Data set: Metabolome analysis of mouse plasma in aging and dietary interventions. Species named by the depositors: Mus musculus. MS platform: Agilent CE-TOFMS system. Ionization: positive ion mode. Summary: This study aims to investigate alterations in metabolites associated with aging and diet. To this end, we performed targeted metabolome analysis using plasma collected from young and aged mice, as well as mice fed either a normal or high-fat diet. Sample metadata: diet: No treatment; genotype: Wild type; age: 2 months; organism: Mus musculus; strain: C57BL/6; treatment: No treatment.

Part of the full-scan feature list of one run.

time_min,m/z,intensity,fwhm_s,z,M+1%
35.20,67.503,2.3e3,7,-,-
35.21,107.073,3.0e3,5,-,-
35.23,64.933,2.2e3,7,-,-
35.23,267.229,2.2e3,11,-,-
35.24,66.253,8.0e3,6,-,-
35.25,153.031,7.6e3,6,-,-
35.25,66.474,5.3e3,5,-,-
35.27,66.766,3.7e3,7,-,-
35.28,457.346,2.8e3,7,-,-
35.29,107.073,3.7e3,9,-,-
35.29,267.235,2.2e3,16,-,-
35.33,162.991,4.2e3,29,-,-
35.34,66.889,3.5e3,6,-,-
35.34,67.304,2.6e3,3,-,-
35.34,385.299,2.3e3,6,-,-
35.35,223.110,2.2e3,52,-,-
35.36,129.029,7.7e3,7,-,-
35.36,67.356,2.6e3,6,-,-
35.36,197.224,2.3e3,20,-,-
35.37,67.026,3.4e3,9,-,-
35.37,67.593,2.2e3,5,-,-
35.38,129.033,6.8e3,23,-,-
35.38,68.019,3.9e3,19,-,-
35.38,83.149,2.7e3,39,-,-
35.38,183.211,2.6e3,275,-,-
35.40,84.963,2.8e3,14,-,-
35.40,51.106,2.5e3,79,-,-
35.41,153.036,6.8e3,12,-,-
35.41,116.996,5.0e3,5,-,-
35.43,66.253,7.7e3,4,-,-
35.43,137.032,2.2e3,46,-,-
35.44,457.347,2.6e3,7,-,-
35.44,67.422,2.4e3,5,-,-
35.45,122.059,2.3e3,54,-,-
35.46,161.054,2.5e3,8,-,-
35.47,161.059,2.8e3,40,-,-
35.48,65.986,9.0e3,5,-,-
35.48,68.024,4.0e3,8,-,-
35.48,66.917,3.5e3,5,-,-
35.48,93.050,3.2e3,6,-,-
